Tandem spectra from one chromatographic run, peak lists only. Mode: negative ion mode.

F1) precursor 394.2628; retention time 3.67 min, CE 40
MAJOR, over 20% at m/z 61.987.
MODERATE, 5 to 20% at m/z 61.006	122.141	301.808	370.175.

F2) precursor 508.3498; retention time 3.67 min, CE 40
MAJOR, over 20% at m/z 61.987	279.000	282.816	301.791.
MODERATE, 5 to 20% at m/z 82.937	284.255	389.217.

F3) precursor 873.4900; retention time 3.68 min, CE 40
MAJOR, over 20% at m/z 253.218	301.802	327.233	791.481.
MODERATE, 5 to 20% at m/z 497.024.

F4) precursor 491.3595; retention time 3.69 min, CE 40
MAJOR, over 20% at m/z 58.280	74.978	132.650	216.053	301.777.

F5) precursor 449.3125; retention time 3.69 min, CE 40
MAJOR, over 20% at m/z 99.133	136.967	162.868	301.785.

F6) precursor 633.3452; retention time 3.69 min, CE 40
MAJOR, over 20% at m/z 61.987.
MODERATE, 5 to 20% at m/z 61.010	84.820	138.380	139.606	242.447	301.796.

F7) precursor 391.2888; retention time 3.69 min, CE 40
MAJOR, over 20% at m/z 59.013.

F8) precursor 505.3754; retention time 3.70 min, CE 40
MAJOR, over 20% at m/z 59.013.
MODERATE, 5 to 20% at m/z 301.801	445.352.
MINOR, up to 5% at m/z 86.031	116.888	145.005	237.936.

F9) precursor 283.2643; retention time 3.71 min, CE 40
MAJOR, over 20% at m/z 283.264.

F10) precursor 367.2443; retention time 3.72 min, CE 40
MAJOR, over 20% at m/z 86.953	147.113	301.764	301.799	306.146	326.769.

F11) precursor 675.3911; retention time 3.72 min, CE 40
MAJOR, over 20% at m/z 61.987.
MODERATE, 5 to 20% at m/z 301.780.
MINOR, up to 5% at m/z 215.839	243.815	541.961.

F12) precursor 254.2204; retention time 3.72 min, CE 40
MAJOR, over 20% at m/z 254.220.
MODERATE, 5 to 20% at m/z 59.976	102.126	107.144	108.011	112.938	129.929	138.048	143.893	146.033	149.154	151.855	164.861	174.227	197.811	198.891	211.165	219.167.

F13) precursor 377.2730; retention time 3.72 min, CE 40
MAJOR, over 20% at m/z 96.846	107.461	110.456	123.254	133.462	137.839	147.553	182.844	192.261	225.726	301.799.

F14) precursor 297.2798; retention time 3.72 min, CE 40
MAJOR, over 20% at m/z 183.011	297.280.
MODERATE, 5 to 20% at m/z 161.017	215.924.

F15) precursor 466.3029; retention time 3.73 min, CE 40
MAJOR, over 20% at m/z 59.012	61.987	81.033	138.005	228.963	301.790	392.951	393.833	444.223	454.714.

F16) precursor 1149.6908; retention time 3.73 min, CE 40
MAJOR, over 20% at m/z 87.008	290.088	1149.689.
MODERATE, 5 to 20% at m/z 301.773	301.812	398.747	401.013	436.298	998.111.

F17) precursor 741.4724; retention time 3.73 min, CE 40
MAJOR, over 20% at m/z 86.975	251.202	278.726	279.232	301.772	301.804	317.950	594.496	741.479.

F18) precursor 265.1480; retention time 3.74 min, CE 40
MAJOR, over 20% at m/z 96.959	265.148.
MODERATE, 5 to 20% at m/z 79.956.
MINOR, up to 5% at m/z 50.959	59.082	195.040	200.850.

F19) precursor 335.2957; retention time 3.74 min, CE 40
MAJOR, over 20% at m/z 335.296.
MINOR, up to 5% at m/z 123.970	298.232	301.281	301.775	301.809.

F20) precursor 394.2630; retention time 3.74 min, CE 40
MAJOR, over 20% at m/z 61.987	301.786.
MODERATE, 5 to 20% at m/z 53.042	64.961	80.994	85.029	281.142.

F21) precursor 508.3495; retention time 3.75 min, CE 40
MAJOR, over 20% at m/z 61.987	301.810.
MODERATE, 5 to 20% at m/z 59.013	78.958	82.887.

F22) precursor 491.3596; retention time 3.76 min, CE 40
MAJOR, over 20% at m/z 90.906	181.984	301.773	301.809.

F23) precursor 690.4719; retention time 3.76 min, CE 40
MAJOR, over 20% at m/z 65.008	207.996	301.789	391.360	616.433	642.681.

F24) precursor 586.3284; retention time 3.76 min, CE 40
MAJOR, over 20% at m/z 61.987.
MODERATE, 5 to 20% at m/z 248.944	385.760	463.695.

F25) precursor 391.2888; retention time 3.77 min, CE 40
MAJOR, over 20% at m/z 59.013.
MINOR, up to 5% at m/z 301.797.

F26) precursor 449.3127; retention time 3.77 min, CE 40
MAJOR, over 20% at m/z 72.197	78.154	78.430	78.805	94.045	103.799	158.431	224.257	226.291	301.779.

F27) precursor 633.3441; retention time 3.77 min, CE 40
MAJOR, over 20% at m/z 61.987.
MODERATE, 5 to 20% at m/z 51.024	133.165	199.801	301.783	306.723	463.214.

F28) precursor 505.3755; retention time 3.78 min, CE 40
MAJOR, over 20% at m/z 59.013.
MODERATE, 5 to 20% at m/z 301.796	445.358.
MINOR, up to 5% at m/z 169.130	227.223	444.212	483.076	488.674.

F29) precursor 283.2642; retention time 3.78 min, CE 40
MAJOR, over 20% at m/z 283.264.
MINOR, up to 5% at m/z 70.814.

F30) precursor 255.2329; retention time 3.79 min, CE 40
MAJOR, over 20% at m/z 255.233.
MINOR, up to 5% at m/z 63.807.

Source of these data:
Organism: Homo sapiens
MS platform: Thermo Q Exactive HF hybrid Orbitrap
This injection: time: 4 days; treatment: mock infection (DMEM only); strain: A549; material: A549 cells
Data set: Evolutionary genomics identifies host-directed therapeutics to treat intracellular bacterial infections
